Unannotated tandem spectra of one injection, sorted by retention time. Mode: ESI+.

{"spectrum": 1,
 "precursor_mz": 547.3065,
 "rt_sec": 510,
 "peaks": {"293.1467": 100, "294.1454": 16, "260.1508": 14, "545.3992": 12, "261.1205": 10, "231.1112": 10, "295.1519": 9, "277.1332": 8, "207.0592": 6, "259.1474": 6}}

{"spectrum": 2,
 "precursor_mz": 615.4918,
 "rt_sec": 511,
 "peaks": {"615.4969": 100, "573.2490": 14, "534.2874": 13, "574.2558": 9, "571.2506": 9, "337.2538": 8, "319.1156": 8, "552.2975": 8, "572.2506": 8, "168.1064": 7}}

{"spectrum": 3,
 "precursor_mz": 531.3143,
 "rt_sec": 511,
 "peaks": {"293.1436": 100, "294.1486": 30, "261.1588": 20, "231.1043": 11, "237.1580": 7, "262.1400": 7, "531.3121": 7, "248.1286": 5, "449.2384": 5, "260.1373": 4}}

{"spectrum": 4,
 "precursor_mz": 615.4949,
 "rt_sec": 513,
 "peaks": {"615.4940": 100, "534.2335": 11, "571.2493": 11, "552.2858": 9, "153.1049": 9, "572.2623": 9, "574.2159": 9, "319.0906": 8, "334.1818": 8, "334.0708": 8}}

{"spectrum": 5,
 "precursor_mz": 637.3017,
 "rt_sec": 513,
 "peaks": {"637.3044": 100, "337.0247": 34, "393.0881": 28, "581.2438": 24, "469.1132": 16, "525.1658": 14, "582.2500": 11, "582.2067": 10, "338.0253": 10, "239.0458": 7}}

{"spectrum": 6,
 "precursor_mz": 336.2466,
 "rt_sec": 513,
 "peaks": {"336.2466": 100, "256.1711": 22, "255.1674": 14, "197.1309": 12, "170.9988": 10, "212.1723": 10, "99.0989": 9, "196.1171": 9, "197.1109": 8, "168.0812": 8}}

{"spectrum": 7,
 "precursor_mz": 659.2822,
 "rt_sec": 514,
 "peaks": {"659.2841": 100, "379.2811": 29, "150.1256": 13, "657.5214": 10, "375.2995": 7, "656.1824": 7, "381.2094": 6, "393.3159": 6, "125.9607": 5, "289.9755": 5}}

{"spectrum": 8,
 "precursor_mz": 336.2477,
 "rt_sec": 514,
 "peaks": {"336.2462": 100, "255.1703": 30, "256.1711": 17, "196.1204": 11, "209.1313": 7, "210.1362": 7, "238.1667": 6, "265.2481": 5, "189.0169": 5, "171.0018": 4}}

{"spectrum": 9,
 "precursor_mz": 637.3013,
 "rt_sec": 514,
 "peaks": {"637.3014": 100, "337.0204": 50, "581.2498": 36, "581.2200": 33, "393.0855": 27, "525.1786": 27, "526.1810": 26, "562.2253": 19, "635.4085": 16, "295.1180": 14}}

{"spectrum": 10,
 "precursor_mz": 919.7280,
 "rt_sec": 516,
 "peaks": {"919.7257": 100, "917.6569": 90, "917.7178": 79, "916.6718": 54, "915.6215": 51, "915.7175": 50, "635.4756": 48, "317.2077": 46, "385.2712": 39, "789.9991": 39}}

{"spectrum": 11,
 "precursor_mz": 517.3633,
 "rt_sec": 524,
 "peaks": {"177.0866": 100, "371.2374": 30, "325.1980": 26, "193.1192": 26, "207.0970": 17, "413.2847": 16, "367.2354": 15, "253.1382": 14, "295.1830": 13, "178.0878": 11}}

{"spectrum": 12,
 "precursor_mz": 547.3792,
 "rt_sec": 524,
 "peaks": {"177.0869": 100, "295.1870": 30, "193.1166": 28, "325.1966": 24, "413.2904": 21, "223.1306": 19, "371.2360": 19, "207.0969": 16, "367.2428": 16, "253.1342": 14}}

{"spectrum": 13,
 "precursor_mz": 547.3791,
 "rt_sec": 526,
 "peaks": {"177.0876": 100, "325.1975": 28, "193.1209": 27, "295.1801": 26, "253.1369": 22, "367.2404": 20, "371.2379": 20, "413.2776": 17, "223.1248": 16, "207.0979": 14}}

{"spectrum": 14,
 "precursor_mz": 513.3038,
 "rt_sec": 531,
 "peaks": {"260.1487": 100, "261.1506": 31, "231.1094": 23, "259.1402": 20, "233.0869": 13, "232.1074": 5, "278.1519": 5, "245.1188": 5, "262.1465": 4, "513.3080": 4}}

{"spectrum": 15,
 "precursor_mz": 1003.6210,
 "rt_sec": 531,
 "peaks": {"260.1477": 100, "513.2997": 28, "259.1407": 28, "512.2965": 22, "261.1540": 16, "514.3033": 13, "470.2524": 12, "233.0944": 12, "515.2889": 10, "471.2296": 9}}

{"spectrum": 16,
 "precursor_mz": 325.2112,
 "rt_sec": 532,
 "peaks": {"265.1909": 100, "239.1721": 35, "221.1622": 35, "179.1168": 27, "163.0857": 18, "325.2114": 16, "266.1927": 15, "137.0714": 10, "178.1079": 9, "164.0908": 7}}

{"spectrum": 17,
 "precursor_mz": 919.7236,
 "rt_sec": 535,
 "peaks": {"919.7361": 100, "917.6956": 70, "637.4905": 50, "915.7047": 45, "639.5078": 33, "916.7266": 32, "319.2113": 31, "789.9890": 27, "317.1924": 24, "641.5140": 23}}

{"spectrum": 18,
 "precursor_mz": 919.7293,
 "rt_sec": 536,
 "peaks": {"919.7305": 100, "916.7138": 55, "917.7197": 50, "917.7326": 36, "917.6267": 29, "915.7025": 28, "639.4553": 25, "639.4818": 24, "916.6548": 20, "790.0078": 19}}

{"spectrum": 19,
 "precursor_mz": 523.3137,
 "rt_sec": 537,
 "peaks": {"237.1557": 100, "238.1556": 27, "153.1029": 17, "193.0869": 11, "210.1707": 10, "223.1351": 8, "521.2885": 8, "194.0945": 7, "177.1420": 6, "211.1106": 6}}

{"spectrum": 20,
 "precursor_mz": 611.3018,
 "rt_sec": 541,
 "peaks": {"533.2869": 100, "551.2985": 58, "534.2867": 28, "552.3043": 27, "611.3015": 21, "535.2911": 14, "608.5056": 11, "415.1543": 9, "553.3328": 9, "449.2138": 9}}

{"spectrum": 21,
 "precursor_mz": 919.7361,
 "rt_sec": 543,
 "peaks": {"919.7295": 100, "917.6401": 71, "789.9779": 68, "915.6829": 66, "917.6910": 60, "917.6218": 52, "916.6346": 49, "915.6193": 47, "319.2057": 45, "677.9786": 44}}

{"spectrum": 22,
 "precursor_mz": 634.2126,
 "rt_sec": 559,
 "peaks": {"634.2109": 100, "237.1566": 68, "177.0862": 59, "193.1187": 58, "151.0878": 57, "209.1604": 56, "631.1967": 51, "295.1766": 26, "167.1184": 26, "455.3292": 23}}

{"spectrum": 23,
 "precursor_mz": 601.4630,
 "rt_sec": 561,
 "peaks": {"177.0878": 100, "455.3315": 66, "193.1177": 55, "337.2378": 30, "456.3363": 19, "367.2466": 18, "527.3939": 17, "497.3812": 15, "295.1832": 14, "338.2350": 13}}

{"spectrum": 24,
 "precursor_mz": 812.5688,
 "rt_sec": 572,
 "peaks": {"150.1277": 100, "151.1314": 16, "809.5762": 7, "299.0639": 6, "810.3585": 6, "809.4109": 6, "124.8573": 5, "642.4967": 5, "211.0928": 4}}

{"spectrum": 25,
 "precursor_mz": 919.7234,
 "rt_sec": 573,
 "peaks": {"917.6439": 100, "255.1637": 90, "915.7544": 89, "917.7369": 88, "551.3463": 82, "789.9598": 72, "663.4450": 69, "677.9484": 54, "607.4059": 50, "916.7152": 46}}

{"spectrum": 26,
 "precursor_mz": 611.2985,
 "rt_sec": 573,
 "peaks": {"533.2850": 100, "551.2999": 64, "534.2899": 50, "551.2589": 48, "611.2960": 26, "476.2142": 20, "552.3144": 18, "239.1712": 10, "239.1505": 10, "159.1059": 10}}

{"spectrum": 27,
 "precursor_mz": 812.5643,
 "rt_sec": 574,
 "peaks": {"150.1260": 100, "151.1307": 20, "809.4067": 16, "810.4303": 10, "810.3882": 7, "562.2133": 7, "809.5493": 6, "809.4545": 4}}

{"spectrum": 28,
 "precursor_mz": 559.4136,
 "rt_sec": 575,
 "peaks": {"177.0874": 100, "413.2859": 44, "193.1181": 32, "295.1853": 28, "367.2401": 23, "455.3289": 19, "485.3391": 17, "337.2320": 16, "223.1296": 12, "414.2853": 11}}

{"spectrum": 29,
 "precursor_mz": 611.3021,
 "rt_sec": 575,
 "peaks": {"533.2841": 100, "551.2975": 48, "534.2956": 25, "534.2440": 22, "552.2927": 12, "159.1149": 9, "490.2405": 9, "239.1799": 8, "426.1761": 8, "515.2600": 8}}

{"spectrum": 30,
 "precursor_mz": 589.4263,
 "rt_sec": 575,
 "peaks": {"177.0875": 100, "295.1846": 35, "413.2817": 31, "193.1178": 28, "367.2392": 20, "223.1276": 19, "485.3423": 14, "325.1982": 13, "455.3285": 13, "337.2329": 13}}

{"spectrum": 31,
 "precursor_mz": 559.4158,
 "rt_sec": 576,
 "peaks": {"177.0872": 100, "193.1192": 50, "413.2839": 41, "295.1855": 30, "367.2417": 24, "455.3311": 17, "485.3418": 16, "414.2873": 14, "337.2335": 13, "325.1954": 11}}

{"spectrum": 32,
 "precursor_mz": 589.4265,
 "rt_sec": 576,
 "peaks": {"177.0871": 100, "193.1177": 36, "413.2839": 35, "295.1848": 31, "485.3402": 20, "178.0853": 16, "367.2375": 16, "265.1780": 13, "325.1954": 13, "455.3310": 12}}

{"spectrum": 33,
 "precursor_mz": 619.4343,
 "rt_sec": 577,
 "peaks": {"177.0874": 100, "295.1869": 47, "413.2882": 39, "193.1188": 28, "337.2419": 26, "178.0915": 25, "207.0931": 24, "367.2405": 21, "485.3423": 20, "383.2712": 20}}

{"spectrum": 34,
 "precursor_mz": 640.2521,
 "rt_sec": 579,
 "peaks": {"177.0885": 100, "607.4161": 82, "207.0961": 39, "283.1490": 39, "150.1256": 36, "163.0763": 30, "608.4174": 24, "359.2005": 21, "562.2356": 20, "543.3378": 17}}

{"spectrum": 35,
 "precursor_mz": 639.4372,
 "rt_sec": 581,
 "peaks": {"177.0871": 100, "607.4125": 77, "207.0970": 49, "283.1477": 44, "359.2009": 34, "608.4234": 30, "575.3894": 22, "531.3493": 19, "576.3758": 18, "178.0883": 14}}

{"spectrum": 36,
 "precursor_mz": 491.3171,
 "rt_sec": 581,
 "peaks": {"253.1546": 100, "207.1142": 26, "236.1440": 22, "239.1687": 13, "111.0541": 12, "153.0662": 11, "195.1030": 10, "139.0458": 10, "209.1317": 10, "268.1458": 8}}

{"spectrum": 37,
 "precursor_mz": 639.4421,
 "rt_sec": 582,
 "peaks": {"177.0877": 100, "607.4099": 71, "283.1526": 44, "207.0940": 43, "575.3909": 36, "359.2018": 32, "253.1416": 25, "608.4146": 25, "562.2389": 21, "531.3626": 19}}

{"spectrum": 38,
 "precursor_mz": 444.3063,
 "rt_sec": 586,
 "peaks": {"444.3043": 100, "241.1692": 4}}

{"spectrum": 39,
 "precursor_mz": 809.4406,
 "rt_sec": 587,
 "peaks": {"150.1265": 100, "527.3062": 6, "151.1385": 6, "135.1025": 6}}

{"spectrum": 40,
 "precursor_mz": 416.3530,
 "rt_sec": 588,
 "peaks": {"338.3402": 100, "339.3404": 36, "321.3129": 20, "303.2961": 10, "114.0910": 10, "304.3055": 9, "273.0042": 7, "338.1880": 6, "107.0855": 6, "340.3329": 6}}

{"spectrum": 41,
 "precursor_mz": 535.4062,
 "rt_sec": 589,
 "peaks": {"239.1706": 100, "240.1797": 25, "533.2912": 9, "211.1211": 9, "235.1408": 9, "177.0668": 8, "196.1176": 8, "167.0765": 8, "453.7588": 7, "279.1749": 7}}

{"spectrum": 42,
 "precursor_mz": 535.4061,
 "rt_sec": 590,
 "peaks": {"239.1715": 100, "535.4058": 43, "240.1746": 12, "221.1563": 9, "533.2911": 7, "179.1197": 7, "196.1072": 7, "167.0780": 6, "236.1356": 6, "533.3811": 5}}

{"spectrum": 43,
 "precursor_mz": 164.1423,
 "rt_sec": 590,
 "peaks": {"164.1408": 100, "135.1028": 44, "134.0969": 23, "162.1093": 14, "148.1093": 12, "149.1152": 10, "120.0805": 9, "136.1075": 9, "121.0909": 5}}

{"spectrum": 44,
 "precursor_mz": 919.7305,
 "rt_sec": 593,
 "peaks": {"917.7006": 100, "915.6988": 96, "919.7184": 55, "599.4880": 47, "319.2310": 45, "916.6626": 39, "551.3290": 38, "789.9259": 35, "790.0031": 34, "677.9902": 32}}

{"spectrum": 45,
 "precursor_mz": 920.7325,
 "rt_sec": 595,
 "peaks": {"917.6877": 100, "918.7272": 69, "789.9704": 58, "319.2216": 54, "321.2440": 51, "317.1999": 35, "791.0007": 32, "637.4720": 28, "617.4701": 27, "639.4216": 27}}

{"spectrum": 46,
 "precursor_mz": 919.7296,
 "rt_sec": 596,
 "peaks": {"919.7422": 100, "639.4988": 64, "915.7419": 48, "790.0072": 43, "915.6610": 39, "318.1974": 37, "599.4832": 35, "637.4763": 34, "789.9468": 32, "917.7037": 32}}

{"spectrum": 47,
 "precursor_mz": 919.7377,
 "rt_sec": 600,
 "peaks": {"915.6881": 100, "789.9719": 95, "916.7086": 79, "677.9794": 74, "677.9311": 73, "637.4722": 71, "916.7680": 71, "319.2285": 70, "915.7506": 67, "261.1230": 55}}

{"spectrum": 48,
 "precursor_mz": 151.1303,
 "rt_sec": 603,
 "peaks": {"135.1043": 100, "134.0962": 42, "151.1303": 16, "120.0804": 10, "136.1064": 9}}

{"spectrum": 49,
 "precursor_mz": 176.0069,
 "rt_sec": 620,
 "peaks": {"116.0042": 100, "137.0001": 47, "146.0059": 40, "106.9984": 36, "147.0042": 26, "97.9927": 23, "125.0092": 17, "98.9908": 11, "108.9836": 10, "138.0000": 10}}

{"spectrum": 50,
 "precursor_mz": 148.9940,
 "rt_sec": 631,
 "peaks": {"135.1048": 100, "105.9539": 29, "134.0945": 25, "123.9667": 19, "108.0142": 18, "115.9804": 17, "116.9077": 11, "138.0157": 10, "134.9199": 10, "124.9827": 9}}

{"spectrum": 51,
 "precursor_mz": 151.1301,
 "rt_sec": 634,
 "peaks": {"135.1046": 100, "134.0957": 48, "136.1111": 46, "151.1317": 27, "110.0079": 25, "139.0191": 22, "136.0939": 18, "120.0853": 18, "100.0055": 15, "123.0102": 12}}

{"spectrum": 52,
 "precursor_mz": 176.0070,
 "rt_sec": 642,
 "peaks": {"116.0056": 100, "146.0070": 90, "137.0005": 72, "106.9990": 61, "97.9939": 28, "125.0072": 19, "137.9976": 18, "148.0045": 15, "107.9830": 10, "99.9924": 8}}

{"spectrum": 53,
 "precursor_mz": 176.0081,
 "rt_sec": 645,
 "peaks": {"146.0069": 100, "116.0049": 93, "136.9991": 80, "97.9956": 68, "106.9998": 48, "147.0010": 21, "138.0005": 21, "125.0094": 20, "98.9925": 17, "117.0030": 12}}

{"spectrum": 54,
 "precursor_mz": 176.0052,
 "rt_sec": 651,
 "peaks": {"116.0046": 100, "106.9986": 77, "146.0047": 51, "97.9938": 44, "136.9962": 26, "137.9955": 24, "108.9954": 13, "98.9947": 13, "101.0032": 13, "107.9976": 12}}

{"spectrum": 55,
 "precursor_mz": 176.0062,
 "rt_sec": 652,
 "peaks": {"116.0051": 100, "146.0057": 86, "106.9985": 73, "137.0005": 62, "97.9961": 34, "125.0096": 27, "117.0043": 15, "107.9945": 14, "139.0002": 14, "101.0038": 12}}

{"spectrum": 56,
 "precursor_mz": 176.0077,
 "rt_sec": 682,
 "peaks": {"116.0044": 100, "137.0007": 49, "106.9992": 44, "97.9944": 34, "146.0081": 30, "125.0066": 21, "117.0059": 16, "138.0014": 12, "101.0025": 11, "108.9929": 11}}

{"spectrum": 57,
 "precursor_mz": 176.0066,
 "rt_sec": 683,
 "peaks": {"116.0041": 100, "146.0046": 76, "106.9979": 68, "137.0004": 51, "97.9935": 42, "117.0010": 18, "98.9941": 17, "125.0105": 17, "147.0021": 12, "90.9825": 12}}

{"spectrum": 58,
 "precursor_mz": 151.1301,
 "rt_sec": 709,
 "peaks": {"135.1033": 100, "151.1276": 44, "134.0955": 40, "136.1069": 22, "120.0826": 21, "138.0172": 17, "129.0122": 12, "139.0215": 7, "108.0188": 7, "122.0572": 6}}

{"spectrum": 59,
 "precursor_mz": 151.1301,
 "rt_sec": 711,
 "peaks": {"135.1045": 100, "134.0984": 44, "151.1316": 34, "136.1091": 20, "138.0182": 15, "108.0137": 11, "139.0152": 10, "122.0897": 8, "120.0741": 7}}

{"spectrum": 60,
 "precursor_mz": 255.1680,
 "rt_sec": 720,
 "peaks": {"255.1686": 100, "167.0816": 56, "209.1291": 43, "238.1638": 26, "196.1236": 20, "167.1151": 19, "223.1412": 18, "151.0898": 18, "111.0533": 17, "153.0645": 14}}

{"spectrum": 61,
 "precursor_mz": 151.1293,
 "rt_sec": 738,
 "peaks": {"135.1034": 100, "134.0946": 44, "136.1059": 18, "151.1297": 17, "120.0806": 13}}

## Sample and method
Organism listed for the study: Fungi
Acquired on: maXis
Study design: A collection of fungal isolates from varied environments profiled by LC-MS on a maXis instrument for the GNPS platform.
Sample: method: maXis
Data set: Fungi Collection
Accession: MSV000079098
